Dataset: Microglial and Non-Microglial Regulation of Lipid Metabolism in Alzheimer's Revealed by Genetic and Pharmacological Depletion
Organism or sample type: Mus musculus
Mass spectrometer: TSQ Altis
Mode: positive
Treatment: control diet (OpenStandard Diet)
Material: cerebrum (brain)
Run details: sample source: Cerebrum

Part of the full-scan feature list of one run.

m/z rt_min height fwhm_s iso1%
623.0 5.48 2.2e5 8 -
749.1 5.49 4.7e5 31 -
911.4 5.49 2.4e5 14 -
970.7 5.49 2.1e5 22 -
909.7 5.50 2.9e5 13 -
663.1 5.50 2.4e5 19 -
620.3 5.50 2.1e5 20 -
973.9 5.52 2.6e5 22 -
944.3 5.53 2.1e5 8 -
715.0 5.54 2.5e5 23 -
897.3 5.54 2.4e5 7 -
963.5 5.54 2.1e5 278 -
688.6 5.57 3.0e5 37 -
686.1 5.57 2.5e5 10 -
728.3 5.57 2.3e5 5 -
968.0 5.57 2.2e5 25 -
888.3 5.58 2.8e5 9 -
991.7 5.58 2.6e5 18 -
906.1 5.58 2.2e5 10 -
923.8 5.60 2.4e5 40 -
635.1 5.60 2.1e5 24 -
853.4 5.61 3.4e5 7 -
901.0 5.61 2.4e5 7 -
620.9 5.61 2.3e5 8 -
969.6 5.61 2.3e5 6 -
918.1 5.61 2.2e5 20 -
952.6 5.61 2.2e5 64 -
975.4 5.61 2.1e5 30 -
650.6 5.61 2.0e5 10 -
986.9 5.62 4.2e5 4 61
985.8 5.62 3.8e5 28 -
862.9 5.62 2.5e5 9 -
924.8 5.62 2.4e5 20 -
706.3 5.62 2.2e5 6 -
878.8 5.64 3.8e5 10 -
882.5 5.64 2.8e5 16 -
922.8 5.64 2.3e5 17 -
962.0 5.64 2.2e5 22 -
943.3 5.65 3.2e5 8 -
657.7 5.65 2.9e5 6 -
674.6 5.66 5.1e5 10 -
748.2 5.66 4.4e5 6 -
699.7 5.66 3.2e5 8 -
824.2 5.66 3.0e5 11 -
673.7 5.66 2.7e5 8 -
925.6 5.66 2.5e5 17 -
619.1 5.66 2.5e5 7 -
873.5 5.66 2.4e5 6 -
619.8 5.66 2.3e5 6 -
978.7 5.66 2.1e5 69 -
900.4 5.68 3.0e5 8 -
826.9 5.68 2.2e5 6 -
639.8 5.68 2.2e5 18 -
987.4 5.68 2.1e5 23 -
969.0 5.69 2.2e5 21 -
994.3 5.69 2.1e5 304 -
953.9 5.69 2.0e5 13 68
958.5 5.70 2.2e5 20 -
644.3 5.70 2.1e5 4 -
823.3 5.72 3.1e5 6 -
956.0 5.72 2.9e5 6 -
929.8 5.72 2.9e5 30 -
714.1 5.72 2.7e5 13 -
904.0 5.72 2.5e5 26 -
935.9 5.72 2.5e5 24 -
970.7 5.72 2.4e5 18 -
979.4 5.72 2.1e5 15 -
845.3 5.73 2.6e5 5 -
668.2 5.73 2.4e5 14 -
963.7 5.73 2.3e5 40 77
953.2 5.73 2.2e5 11 -
875.9 5.73 2.1e5 3 -
982.3 5.73 2.1e5 27 -
625.5 5.74 3.2e5 52 -
877.0 5.74 2.5e5 4 -
907.6 5.76 3.2e5 15 -
712.5 5.76 3.2e5 41 -
949.6 5.76 2.1e5 20 -
908.1 5.76 2.0e5 15 -
721.2 5.77 2.6e5 11 -
862.4 5.77 2.5e5 5 -
911.6 5.77 2.5e5 3 -
641.5 5.78 3.3e5 7 -
705.5 5.78 3.1e5 22 -
640.4 5.78 2.7e5 38 -
917.7 5.78 2.7e5 30 -
617.1 5.78 2.6e5 6 -
967.7 5.80 2.7e5 43 -
690.7 5.80 2.1e5 7 -
639.0 5.81 2.8e5 25 -
968.8 5.81 2.8e5 20 -
944.8 5.81 2.5e5 48 -
891.4 5.82 2.9e5 9 -
702.5 5.84 2.7e5 16 -
964.2 5.85 2.4e5 10 -
928.7 5.85 2.3e5 20 -
898.2 5.85 2.0e5 6 -
913.4 5.86 4.6e5 5 -
938.7 5.86 2.7e5 42 -
973.5 5.86 2.6e5 26 78
638.5 5.86 2.3e5 51 -
607.3 5.86 2.2e5 12 -
748.5 5.88 4.8e5 18 -
677.2 5.88 2.9e5 12 -
875.8 5.88 2.4e5 8 -
685.8 5.89 4.3e5 11 -
912.8 5.89 3.1e5 75 -
715.9 5.89 2.9e5 8 -
884.2 5.89 2.5e5 9 -
970.8 5.89 2.5e5 6 -
955.8 5.89 2.2e5 55 -
926.0 5.89 2.2e5 24 -
779.6 5.91 9.5e5 51 -
678.1 5.91 2.1e5 13 -
927.4 5.91 2.1e5 5 -
941.0 5.92 2.6e5 25 -
990.1 5.92 2.2e5 8 -
932.5 5.92 2.0e5 20 -
879.4 5.93 3.5e5 8 -
655.6 5.93 3.4e5 5 -
886.1 5.93 2.8e5 9 -
641.2 5.93 2.6e5 6 -
652.1 5.93 2.2e5 6 -
667.5 5.95 3.3e5 29 -
613.8 5.95 2.4e5 4 -
911.5 5.95 2.4e5 7 -
935.0 5.95 2.3e5 15 70
873.3 5.95 2.1e5 7 -
899.9 5.96 3.5e5 5 -
960.6 5.96 2.4e5 10 -
996.7 5.96 2.2e5 21 -
944.2 5.97 2.8e5 17 -
619.3 5.97 2.5e5 6 -
948.1 5.97 2.3e5 13 -
940.2 5.97 2.3e5 7 -
777.9 5.99 4.7e5 6 -
912.3 5.99 2.6e5 5 -
987.9 5.99 2.4e5 26 -
901.3 5.99 2.3e5 11 -
961.1 5.99 2.1e5 21 -
626.7 6.00 2.4e5 15 -
880.8 6.01 4.5e5 25 -
971.0 6.01 3.4e5 9 -
998.8 6.01 2.2e5 59 -
960.0 6.01 2.0e5 19 -
643.2 6.03 3.5e5 10 -
672.6 6.03 2.8e5 8 -
932.1 6.03 2.7e5 10 -
984.2 6.03 2.2e5 12 -
877.0 6.03 2.2e5 6 -
953.7 6.03 2.1e5 10 -
621.5 6.04 4.1e5 13 -
637.1 6.04 2.4e5 16 -
611.7 6.04 2.3e5 29 -
874.7 6.05 3.4e5 36 -
719.3 6.05 3.3e5 13 -
939.1 6.05 2.5e5 20 -
691.0 6.05 2.2e5 4 -
961.8 6.07 2.6e5 27 -
975.8 6.07 2.2e5 33 -
846.3 6.08 3.6e5 6 -
710.2 6.08 3.3e5 6 -
717.2 6.08 3.3e5 14 -
667.3 6.08 2.7e5 62 -
947.1 6.08 2.1e5 10 -
930.3 6.09 2.2e5 13 -
980.6 6.11 2.1e5 39 -
720.0 6.12 2.1e5 9 -
665.4 6.13 3.8e5 15 -
638.1 6.13 2.1e5 10 -
965.8 6.15 2.5e5 49 -
998.2 6.15 2.5e5 25 -
667.8 6.15 2.1e5 6 -
749.8 6.16 3.6e5 21 -
619.5 6.16 2.9e5 34 -
611.0 6.16 2.4e5 5 -
977.7 6.16 2.2e5 18 -
959.4 6.16 2.1e5 5 -
729.3 6.17 3.1e5 6 -
909.8 6.17 2.7e5 30 -
685.1 6.17 2.5e5 11 -
671.8 6.19 3.5e5 6 -
641.5 6.19 2.9e5 26 -
925.7 6.19 2.8e5 26 -
924.5 6.19 2.4e5 36 -
651.5 6.20 3.9e5 57 -
663.5 6.20 3.1e5 26 -
705.3 6.20 2.8e5 10 -
953.3 6.20 2.2e5 23 -
882.1 6.21 3.1e5 12 -
658.2 6.21 2.3e5 6 -
973.7 6.23 2.4e5 31 -
957.3 6.23 2.3e5 16 -
702.3 6.23 2.2e5 21 -
613.4 6.24 5.1e5 71 57
672.8 6.24 3.9e5 7 -
897.5 6.24 3.5e5 7 -
728.5 6.24 3.4e5 6 -
877.5 6.24 3.1e5 26 -
926.4 6.24 2.8e5 25 -
873.9 6.24 2.5e5 6 -
906.4 6.24 2.3e5 30 -
983.8 6.25 2.1e5 31 -
939.4 6.27 3.1e5 21 52
938.4 6.27 2.5e5 32 -
989.9 6.27 2.1e5 17 -
626.4 6.28 2.8e5 60 -
956.9 6.28 2.6e5 18 -
952.1 6.28 2.2e5 30 -
978.2 6.28 2.2e5 31 -
747.9 6.29 3.6e5 6 -
941.1 6.29 2.7e5 6 -
954.8 6.29 2.4e5 18 -
625.1 6.29 2.3e5 11 -
641.1 6.31 2.6e5 10 -
635.9 6.31 2.0e5 10 -
673.3 6.32 5.2e5 20 -
822.1 6.32 3.7e5 5 -
716.0 6.32 3.4e5 8 -
968.2 6.32 2.3e5 59 -
912.3 6.32 2.2e5 6 -
883.0 6.33 3.3e5 6 -
959.6 6.33 2.8e5 14 -
943.1 6.33 2.5e5 8 -
880.3 6.33 2.1e5 6 -
663.8 6.35 2.4e5 12 -
996.3 6.35 2.2e5 4 -
721.0 6.35 2.1e5 10 -
909.3 6.35 2.0e5 8 -
707.3 6.36 3.8e5 8 -
718.6 6.36 3.1e5 18 -
667.8 6.36 2.2e5 8 -
611.4 6.37 3.7e5 71 -
658.8 6.37 2.9e5 6 -
946.3 6.37 2.7e5 15 -
873.1 6.37 2.1e5 6 -
864.7 6.39 6.6e5 62 -
678.1 6.39 2.6e5 20 -
942.7 6.39 2.5e5 4 -
969.7 6.39 2.5e5 34 -
972.6 6.39 2.1e5 7 -
984.1 6.39 2.1e5 12 -
673.9 6.40 3.5e5 6 -
640.1 6.40 2.6e5 6 -
976.5 6.40 2.2e5 17 -
672.7 6.41 3.2e5 5 -
998.4 6.41 2.7e5 18 -
929.0 6.41 2.3e5 31 -
733.6 6.43 4.1e5 14 -
851.9 6.43 3.6e5 12 -
846.4 6.43 3.2e5 10 -
666.9 6.43 2.4e5 14 -
903.1 6.43 2.4e5 6 -
936.4 6.43 2.1e5 19 -
948.8 6.44 3.4e5 16 87
908.8 6.44 3.0e5 7 -
910.6 6.45 3.0e5 32 82
920.7 6.45 2.3e5 57 -
988.8 6.45 2.2e5 62 -
929.7 6.47 3.1e5 31 -
876.7 6.47 2.9e5 51 -
644.7 6.47 2.3e5 10 -
722.2 6.48 5.1e5 10 -
728.0 6.48 3.0e5 6 -
726.9 6.48 2.9e5 8 -
718.2 6.48 2.9e5 16 -
912.4 6.49 3.1e5 4 -
971.4 6.49 2.4e5 4 -
673.2 6.51 5.1e5 10 -
886.1 6.51 3.1e5 8 -
927.8 6.51 2.9e5 22 -
898.4 6.51 2.5e5 6 -
618.1 6.51 2.5e5 11 -
674.8 6.52 4.7e5 14 -
827.0 6.52 2.6e5 6 -
926.6 6.52 2.5e5 3 -
950.6 6.52 2.3e5 62 -
896.8 6.53 3.9e5 69 -
641.1 6.53 3.3e5 6 -
904.7 6.53 2.7e5 54 -
612.6 6.53 2.6e5 13 -
924.1 6.53 2.1e5 23 -
941.8 6.55 3.6e5 56 -
943.4 6.55 2.5e5 9 -
918.7 6.55 2.3e5 11 -
956.8 6.55 2.2e5 21 -
932.1 6.55 2.2e5 14 -
749.1 6.56 4.2e5 12 -
614.5 6.56 2.4e5 21 -
661.1 6.56 2.3e5 6 -
711.2 6.57 4.3e5 9 -
745.3 6.57 3.8e5 17 -
908.1 6.57 2.9e5 23 -
972.3 6.57 2.5e5 18 -
703.1 6.57 2.4e5 6 -
641.4 6.59 3.1e5 28 -
882.2 6.59 2.9e5 4 -
607.4 6.59 2.6e5 42 -
905.4 6.59 2.5e5 18 -
634.4 6.59 2.4e5 8 -
668.0 6.59 2.3e5 6 -
966.5 6.59 2.1e5 10 -
951.8 6.60 2.3e5 28 72
705.9 6.61 2.7e5 10 -
909.2 6.61 2.5e5 7 -
902.2 6.61 2.3e5 8 -
975.6 6.61 2.1e5 14 -
715.2 6.63 4.2e5 7 -
939.3 6.63 2.4e5 9 -
663.9 6.63 2.1e5 10 -
877.6 6.64 3.6e5 16 -
615.2 6.64 3.1e5 6 -
953.7 6.64 2.4e5 45 -
959.2 6.64 2.4e5 18 -
979.7 6.64 2.2e5 30 -
712.2 6.64 2.2e5 7 -
653.3 6.65 4.5e5 6 -
727.3 6.67 3.2e5 6 -
985.6 6.67 2.4e5 23 -
875.6 6.68 3.3e5 61 -
749.8 6.68 2.5e5 9 -
677.1 6.68 2.4e5 18 -
921.3 6.68 2.1e5 10 -
705.2 6.69 3.0e5 7 -
891.0 6.71 2.5e5 7 -
637.6 6.71 2.3e5 10 -
719.0 6.71 2.3e5 10 -
872.9 6.72 2.2e5 4 -
952.0 6.72 2.1e5 10 -
885.4 6.73 3.4e5 8 -
875.9 6.73 2.4e5 18 -
672.8 6.76 4.4e5 11 -
907.6 6.76 2.9e5 27 -
918.5 6.76 2.6e5 10 74
624.0 6.76 2.1e5 8 -
779.1 6.77 5.5e5 11 -
823.4 6.77 3.8e5 6 -
900.7 6.77 3.7e5 29 -
882.1 6.77 3.4e5 15 -
647.2 6.77 2.3e5 6 -
686.1 6.77 2.2e5 8 -
657.9 6.79 2.7e5 10 -
649.8 6.79 2.3e5 10 -
709.8 6.80 3.1e5 5 -
880.1 6.80 2.4e5 10 -
968.8 6.80 2.3e5 46 -
619.5 6.81 3.1e5 41 -
935.3 6.81 2.3e5 11 -
888.6 6.83 3.0e5 16 -
941.4 6.83 2.7e5 6 -
872.1 6.83 2.1e5 8 -
925.9 6.84 2.6e5 29 -
963.5 6.84 2.4e5 7 -
927.4 6.85 2.4e5 7 -
609.1 6.85 2.3e5 7 -
644.1 6.85 2.2e5 4 -
675.7 6.87 5.2e5 7 -
916.5 6.89 2.6e5 5 -
993.6 6.89 2.3e5 19 -
996.6 6.93 2.1e5 4 -
